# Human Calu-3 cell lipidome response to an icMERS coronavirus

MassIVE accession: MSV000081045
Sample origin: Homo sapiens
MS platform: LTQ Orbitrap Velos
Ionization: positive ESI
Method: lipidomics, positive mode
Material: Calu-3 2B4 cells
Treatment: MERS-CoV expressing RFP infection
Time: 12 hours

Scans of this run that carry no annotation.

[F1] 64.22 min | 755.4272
Major [> 15 %]: 379.352, 381.345, 738.288, 380.363, 361.339, 363.363, 342.030, 339.964, 362.349, 737.048 | Minor [≤ 15 %]: 695.500, 341.045, 696.562, 265.328, 711.547, 392.237, 378.145, 263.100

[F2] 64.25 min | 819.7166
Major [> 15 %]: 184.008, 184.976 | Minor [≤ 15 %]: 801.755, 185.978, 819.721, 760.627

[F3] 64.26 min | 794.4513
Major [> 15 %]: 735.538, 751.620, 183.989, 653.633 | Minor [≤ 15 %]: 669.756, 647.749, 670.761, 776.708, 495.487, 521.565, 696.643, 671.653, 611.662, 577.570, 614.769, 777.656, 609.609, 775.811

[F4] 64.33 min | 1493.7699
Major [> 15 %]: 891.576, 1399.208, 877.467, 599.562, 799.579, 776.543, 1475.912, 1308.375, 719.242, 746.581, 895.385, 929.957, 1322.181, 639.595, 852.378, 733.581, 875.453, 873.504

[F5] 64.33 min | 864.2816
Major [> 15 %]: 237.079, 238.080, 239.076 | Minor [≤ 15 %]: 184.073, 680.630, 311.098, 681.638, 313.095, 225.043, 223.064

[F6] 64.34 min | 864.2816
Major [> 15 %]: 237.021, 238.013, 804.673, 239.007, 805.642 | Minor [≤ 15 %]: 311.053, 206.971, 371.095, 355.046, 313.038, 684.807, 312.053, 609.147, 373.084, 447.114, 385.244, 461.151, 357.072

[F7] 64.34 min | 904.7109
Major [> 15 %]: 183.995, 844.676 | Minor [≤ 15 %]: 845.642, 592.525, 763.793, 886.926, 817.053, 721.728, 887.833, 552.421, 843.575

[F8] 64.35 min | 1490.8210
Major [> 15 %]: 873.507, 900.576, 874.572, 1210.729, 1473.370, 718.867, 899.519, 1258.267, 926.607, 1472.323, 930.355, 902.505, 918.513, 1237.151, 1235.819, 745.750, 878.685, 1402.843

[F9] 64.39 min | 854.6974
Major [> 15 %]: 713.673, 183.977 | Minor [≤ 15 %]: 712.760, 711.666, 184.954, 795.661, 794.680, 836.595

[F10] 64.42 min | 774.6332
Major [> 15 %]: 184.005, 633.635 | Minor [≤ 15 %]: 731.633, 756.658, 390.293

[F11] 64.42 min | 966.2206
Major [> 15 %]: 668.955, 149.045, 594.936, 221.084, 534.969, 460.951, 147.066, 281.051, 400.984, 225.043, 299.061 | Minor [≤ 15 %]: 207.032, 239.095, 341.018, 326.965, 285.010, 344.976, 266.999

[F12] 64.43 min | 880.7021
Major [> 15 %]: 880.711, 184.073, 185.077 | Minor [≤ 15 %]: 186.078, 125.000

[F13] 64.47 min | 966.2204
Major [> 15 %]: 149.045, 670.954, 221.084, 596.935, 147.065, 669.955, 536.968, 668.954, 225.043, 594.936, 281.051, 534.969, 222.085, 595.937, 460.950, 239.095, 462.949, 535.971

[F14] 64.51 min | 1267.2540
Major [> 15 %]: 1232.176, 1216.174, 1128.180, 1267.259, 1040.222 | Minor [≤ 15 %]: 1178.942, 1144.295, 1159.888, 1054.188, 1142.251, 1249.237, 1206.921, 966.161, 1178.024, 1039.297, 1232.783, 1125.835, 1250.149

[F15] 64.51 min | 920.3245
Major [> 15 %]: 237.079, 184.073 | Minor [≤ 15 %]: 223.063, 311.097, 185.077, 163.060, 225.043, 355.069, 281.051, 125.000, 146.982, 221.084, 207.031, 736.632

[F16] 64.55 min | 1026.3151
Major [> 15 %]: 977.273, 976.392 | Minor [≤ 15 %]: 237.049, 755.352, 681.170, 311.101

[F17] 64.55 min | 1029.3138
Major [> 15 %]: 237.079, 238.079, 239.075 | Minor [≤ 15 %]: 163.060, 240.076, 223.063, 207.068, 311.097, 149.045

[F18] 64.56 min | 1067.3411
Major [> 15 %]: 1011.704, 635.529, 1049.733, 801.349, 955.649, 389.140, 979.059 | Minor [≤ 15 %]: 460.324, 388.096, 726.616, 727.660, 757.624, 553.177, 329.893, 835.702, 458.167, 728.657, 459.396

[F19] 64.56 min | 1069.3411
Major [> 15 %]: 981.135, 946.694, 1050.952, 1012.860, 1013.596, 450.096, 814.775, 635.622, 886.830, 1052.035, 631.616, 637.773, 509.495, 988.197, 907.398, 1053.004, 391.148, 812.988

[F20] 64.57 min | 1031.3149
Major [> 15 %]: 982.282, 981.667 | Minor [≤ 15 %]: 237.022, 239.007, 238.009, 980.257, 760.243, 758.339

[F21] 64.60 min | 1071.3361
Major [> 15 %]: 371.131, 445.186, 372.110, 446.220, 355.090, 341.030, 429.136, 356.153, 281.159, 430.118, 519.278, 267.048, 342.111, 705.780 | Minor [≤ 15 %]: 282.203, 967.317, 416.186, 503.409

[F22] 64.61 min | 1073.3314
Major [> 15 %]: 355.118, 447.226, 445.093, 371.181, 340.989, 372.166, 431.058, 357.150, 1055.058, 430.121, 373.183, 446.235, 356.093, 266.935, 520.186, 342.991, 521.316, 429.109

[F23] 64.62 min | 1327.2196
Major [> 15 %]: 1277.149, 1293.074, 1189.173, 1205.215, 1203.164 | Minor [≤ 15 %]: 1310.155, 1221.317, 1220.562, 1311.407, 1308.616, 1188.110, 1268.535, 1293.916, 1115.244, 1114.440, 1218.951, 941.793, 867.945

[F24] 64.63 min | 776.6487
Major [> 15 %]: 184.027 | Minor [≤ 15 %]: 392.293, 591.627, 635.693, 185.016, 385.383, 758.750, 652.744, 577.695

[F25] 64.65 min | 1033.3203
Major [> 15 %]: 237.079, 239.076, 1018.244, 238.079

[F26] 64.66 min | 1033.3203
Major [> 15 %]: 984.236 | Minor [≤ 15 %]: 982.544, 239.046, 237.047, 238.056, 760.346

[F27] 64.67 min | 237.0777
Major [> 15 %]: 116.968, 237.079, 195.036 | Minor [≤ 15 %]: 134.978, 223.063, 207.068, 152.989

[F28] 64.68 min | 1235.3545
Major [> 15 %]: 1187.116, 1201.247, 355.035, 429.097, 431.042, 1185.925 | Minor [≤ 15 %]: 340.998, 503.015, 505.176, 1218.439, 504.151, 356.018, 430.127, 1149.426, 280.998, 357.138, 1217.312, 283.007

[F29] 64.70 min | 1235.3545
Major [> 15 %]: 1186.297, 355.056, 1200.301, 429.146, 503.198, 1185.165, 430.176 | Minor [≤ 15 %]: 356.114, 341.023, 504.184, 280.975, 325.053, 1170.179, 342.084, 445.135, 1147.032, 282.072, 1199.031

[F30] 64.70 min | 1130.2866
Major [> 15 %]: 285.009, 281.051, 341.017, 355.069, 266.998, 299.061, 359.028, 149.044, 225.042, 223.064 | Minor [≤ 15 %]: 324.985, 207.031, 147.065, 1042.818, 577.246, 283.028, 469.361, 1055.204

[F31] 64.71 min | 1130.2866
Major [> 15 %]: 355.029, 371.028, 445.052, 429.072, 340.994, 266.910, 280.977, 324.994, 503.101, 519.144 | Minor [≤ 15 %]: 250.846, 1042.081, 284.952, 1039.286, 268.924, 359.039, 1069.981, 430.209

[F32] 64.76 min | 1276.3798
Major [> 15 %]: 1188.406, 1099.957, 591.689, 1218.407, 1025.214, 1150.176, 906.199, 1187.229, 1124.637, 866.694, 916.804, 652.977, 295.686, 1040.066, 1091.042, 1099.183 | Minor [≤ 15 %]: 801.787, 1227.512

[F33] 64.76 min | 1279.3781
Major [> 15 %]: 1104.747, 1197.059, 1191.018, 1190.091, 955.056, 1057.225, 1191.978, 789.954, 506.526, 1036.127, 1022.794, 893.700, 1131.362, 1044.798, 655.035, 1264.451, 782.572, 647.856

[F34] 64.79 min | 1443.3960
Major [> 15 %]: 1409.343, 429.155, 1408.479, 355.153, 869.572, 503.185, 430.250, 871.516, 843.573, 851.553, 853.576 | Minor [≤ 15 %]: 870.601, 897.613, 1407.425, 825.582, 431.165, 356.104, 504.226

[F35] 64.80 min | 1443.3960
Major [> 15 %]: 1408.427, 1407.750, 429.140, 355.073, 869.430, 503.095, 430.155, 871.602, 341.029, 1406.641, 825.509, 851.513, 504.290, 356.107, 897.401 | Minor [≤ 15 %]: 445.176, 879.470, 324.949

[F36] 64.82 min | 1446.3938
Major [> 15 %]: 1411.203, 873.563, 871.572, 847.580, 1410.013, 430.094, 849.536, 355.053, 573.600, 431.119, 599.634, 429.101, 874.574 | Minor [≤ 15 %]: 505.110, 872.620, 850.510, 356.100, 899.521

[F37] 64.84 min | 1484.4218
Major [> 15 %]: 1155.549, 1369.114, 866.509, 611.555, 773.594, 1268.930, 535.012, 1468.164, 1395.185, 861.595

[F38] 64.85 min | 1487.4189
Major [> 15 %]: 625.496, 1471.213, 1469.499, 755.669, 939.598, 1472.265, 1412.990, 897.326, 1443.036, 1456.192, 866.290

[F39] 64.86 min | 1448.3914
Major [> 15 %]: 1448.396 | Minor [≤ 15 %]: 1413.354, 1412.488, 431.169, 1411.349, 356.255, 429.160, 849.666, 873.618, 1397.372, 507.107, 355.181, 430.105, 875.701, 874.669, 432.235, 872.602, 871.668

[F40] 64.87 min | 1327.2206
Major [> 15 %]: 1220.077, 1276.159, 1204.183, 1188.078, 1292.082, 1203.497, 1100.109, 1187.233 | Minor [≤ 15 %]: 1202.306, 1309.845, 1275.128, 1219.001, 1130.308, 1293.614, 817.647, 1262.186, 1116.304, 1114.071

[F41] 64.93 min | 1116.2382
Major [> 15 %]: 1010.213, 1100.137, 1082.224, 994.282, 1029.093, 1056.891, 507.510, 1009.314, 1098.860, 1081.286, 993.561, 980.193, 782.684, 955.124, 1068.245, 1084.198, 851.697, 1058.529

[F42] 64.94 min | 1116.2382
Major [> 15 %]: 1028.113, 1009.184, 993.174, 1099.042, 1081.255, 1098.051, 1056.000, 1056.990, 954.118, 1029.016, 1067.055, 940.129, 894.099 | Minor [≤ 15 %]: 1026.187, 905.321, 1027.160, 555.484, 1031.722

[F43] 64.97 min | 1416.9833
Major [> 15 %]: 1276.183, 1364.288, 843.634, 853.537, 871.480, 1350.081, 1292.211, 869.593, 1188.213, 1275.190 | Minor [≤ 15 %]: 851.509, 799.419, 1262.169, 1381.731, 1398.401, 825.566, 1203.084, 1326.167

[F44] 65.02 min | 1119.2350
Major [> 15 %]: 1101.986, 1101.013, 1074.555, 1012.183, 996.157, 1083.105, 1070.171, 510.904, 1031.084, 1060.146, 1116.302, 1084.079, 1086.307, 622.692, 797.160, 887.005, 508.468, 1058.952

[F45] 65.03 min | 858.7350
Major [> 15 %]: 184.073 | Minor [≤ 15 %]: 678.673, 185.077, 815.588, 164.008, 186.077, 717.611, 120.966, 125.000

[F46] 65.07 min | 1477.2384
Major [> 15 %]: 877.503, 1460.244, 1337.209, 1417.482, 1443.250, 1427.300, 888.258, 1182.700, 860.449, 876.479, 1262.278, 1353.036, 1419.078, 875.369, 855.520, 725.398, 793.140, 718.741

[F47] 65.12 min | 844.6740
Major [> 15 %]: 183.974, 785.662, 659.620 | Minor [≤ 15 %]: 826.797, 786.696, 184.833, 784.938, 703.814

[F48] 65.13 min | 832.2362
Major [> 15 %]: 355.069, 281.051, 221.084, 341.017, 299.061, 149.045, 415.036, 285.009 | Minor [≤ 15 %]: 359.028, 225.043, 400.984, 147.065, 266.999, 239.095, 207.032, 326.965, 429.088, 344.976

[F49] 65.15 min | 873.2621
Major [> 15 %]: 599.581, 184.050, 813.711, 687.695, 855.756, 854.760, 688.599, 858.766, 814.844, 592.472, 484.350 | Minor [≤ 15 %]: 841.821, 185.053, 802.669, 772.386, 683.700, 563.545, 856.604

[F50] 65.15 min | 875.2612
Major [> 15 %]: 815.805, 816.818, 601.591, 689.903, 690.758 | Minor [≤ 15 %]: 733.739, 832.738, 751.751, 856.938, 831.940, 672.732, 509.432, 857.789, 691.801, 858.931, 843.478, 752.634, 265.303

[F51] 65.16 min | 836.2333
Major [> 15 %]: 357.062, 355.078, 356.063, 358.052, 359.061, 283.017, 505.096, 281.021 | Minor [≤ 15 %]: 431.089, 282.019, 266.952, 507.118, 506.112, 269.042, 792.648, 819.074, 284.021, 432.101

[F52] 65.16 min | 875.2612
Major [> 15 %]: 184.073, 817.607, 146.981 | Minor [≤ 15 %]: 671.634, 693.612, 818.612, 735.625, 694.623, 237.079, 125.000, 185.077, 219.154, 628.832, 307.911

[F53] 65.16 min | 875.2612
Major [> 15 %]: 817.653, 818.652 | Minor [≤ 15 %]: 735.691, 183.977, 833.654, 834.719, 671.671, 693.758, 859.743, 789.011, 694.751, 736.732

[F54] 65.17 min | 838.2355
Major [> 15 %]: 357.067, 359.065, 358.068, 655.620, 283.048, 654.615, 221.084, 223.081, 356.070, 779.608, 149.045, 355.069, 184.073, 222.085, 281.051, 282.051, 301.059, 146.982

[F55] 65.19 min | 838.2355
Major [> 15 %]: 778.739, 357.130, 359.107, 358.122, 779.722, 356.145, 355.122, 283.070, 360.114, 507.194 | Minor [≤ 15 %]: 284.161, 433.159, 281.055, 282.068, 285.080, 269.027, 506.225, 361.106

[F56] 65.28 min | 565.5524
Major [> 15 %]: 309.269, 291.285, 253.242, 297.230, 169.065, 547.568, 183.129, 155.149, 281.278, 239.184, 127.019, 197.127, 141.019, 537.633 | Minor [≤ 15 %]: 113.076, 536.709, 548.583, 211.181

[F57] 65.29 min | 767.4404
Major [> 15 %]: 393.378, 707.507, 375.360, 647.693, 749.881, 708.643, 669.582, 339.973 | Minor [≤ 15 %]: 183.999, 750.566, 642.638, 626.589, 668.665, 646.695, 620.680, 748.852, 711.667, 643.699

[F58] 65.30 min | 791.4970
Major [> 15 %]: 435.457, 606.606, 417.448, 184.014, 649.716, 650.689, 321.949 | Minor [≤ 15 %]: 605.607, 667.646, 773.875, 774.658, 645.694, 693.632, 648.744, 731.599, 772.684, 671.771, 185.003

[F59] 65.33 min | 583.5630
Major [> 15 %]: 583.556, 519.570 | Minor [≤ 15 %]: 237.079, 229.158, 534.593, 123.115, 565.592, 440.817, 109.101, 160.838, 511.150, 191.180, 412.916, 121.943, 113.004, 356.292

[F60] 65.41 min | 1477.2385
Major [> 15 %]: 876.498, 875.487, 877.480, 874.469, 878.562, 602.562, 601.579, 603.597, 600.615, 873.535, 599.540, 901.559 | Minor [≤ 15 %]: 850.458, 851.587, 604.639, 627.698, 849.510, 852.691

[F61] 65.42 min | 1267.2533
Major [> 15 %]: 1218.337, 1251.502, 1181.026, 1209.037, 1130.215, 1234.336, 1162.287, 1252.194, 1181.845, 1056.130, 1217.500, 1233.484, 1210.238, 609.664 | Minor [≤ 15 %]: 1184.939, 657.790, 1071.590, 1144.437

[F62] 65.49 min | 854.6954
Major [> 15 %]: 184.009, 713.767, 795.753, 794.783 | Minor [≤ 15 %]: 836.874, 811.666, 713.079

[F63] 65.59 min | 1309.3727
Major [> 15 %]: 1260.370, 429.062, 1259.333, 355.115, 430.106, 1274.406, 503.267, 356.166, 504.171 | Minor [≤ 15 %]: 340.952, 1244.245, 280.961, 324.989, 1243.477, 1221.044, 446.175, 578.405, 369.135

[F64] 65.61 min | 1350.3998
Major [> 15 %]: 1291.069, 694.515, 745.180, 1333.490, 1334.133, 1263.294, 1189.997, 1089.865, 991.703, 829.266, 1306.240, 1116.405, 1287.833, 311.097, 1251.290, 757.584, 738.812, 994.202

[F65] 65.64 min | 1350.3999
Major [> 15 %]: 1290.014, 1332.468, 1174.140, 1291.134, 1071.043, 750.701, 826.725, 889.878, 854.981, 1265.637, 1123.199, 1069.130, 1333.235, 741.728 | Minor [≤ 15 %]: 744.661

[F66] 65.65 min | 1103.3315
Major [> 15 %]: 237.079, 238.080, 239.076 | Minor [≤ 15 %]: 223.064, 207.069, 163.060, 240.077, 149.045, 225.044, 311.098, 224.064, 281.052, 207.031

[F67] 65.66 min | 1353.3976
Major [> 15 %]: 828.791, 1265.932, 1315.642, 829.899, 1115.826, 960.629, 1170.155 | Minor [≤ 15 %]: 1062.052, 1310.306, 811.030, 862.682, 784.026, 901.690, 937.908, 770.710, 1194.249, 1264.867, 1277.641

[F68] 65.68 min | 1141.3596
Major [> 15 %]: 1052.972, 1123.266, 1124.325, 801.670, 524.619, 1083.060, 1106.056, 868.537, 626.688, 1136.966, 1081.180, 555.538, 1094.996, 829.705, 965.113, 1054.153, 1078.945, 516.592

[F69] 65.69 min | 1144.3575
Major [> 15 %]: 1057.781, 1097.655, 281.114, 892.096, 445.224, 695.651, 932.117, 1099.107, 355.105, 806.092, 1112.768, 1042.637, 536.514, 1055.939, 667.109, 852.607, 1125.528, 1037.917

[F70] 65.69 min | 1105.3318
Major [> 15 %]: 237.079, 238.080, 239.076 | Minor [≤ 15 %]: 240.077, 163.060, 223.064, 311.098, 207.068, 312.099, 313.095, 241.072, 225.058, 149.045, 224.065, 209.065

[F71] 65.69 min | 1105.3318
Major [> 15 %]: 1056.363, 1055.454 | Minor [≤ 15 %]: 237.068, 834.302, 833.389, 239.055

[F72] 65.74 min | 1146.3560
Major [> 15 %]: 622.721 | Minor [≤ 15 %]: 524.624, 623.677

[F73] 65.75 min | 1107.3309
Major [> 15 %]: 237.079, 239.076, 238.080, 240.077 | Minor [≤ 15 %]: 241.072, 313.094, 225.059, 1092.253, 163.059, 207.067, 311.097, 1083.272, 892.097, 258.196, 888.740, 607.440, 230.279, 101.016

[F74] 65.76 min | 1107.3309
Major [> 15 %]: 1058.144, 1107.330 | Minor [≤ 15 %]: 1056.581, 1058.816, 239.005
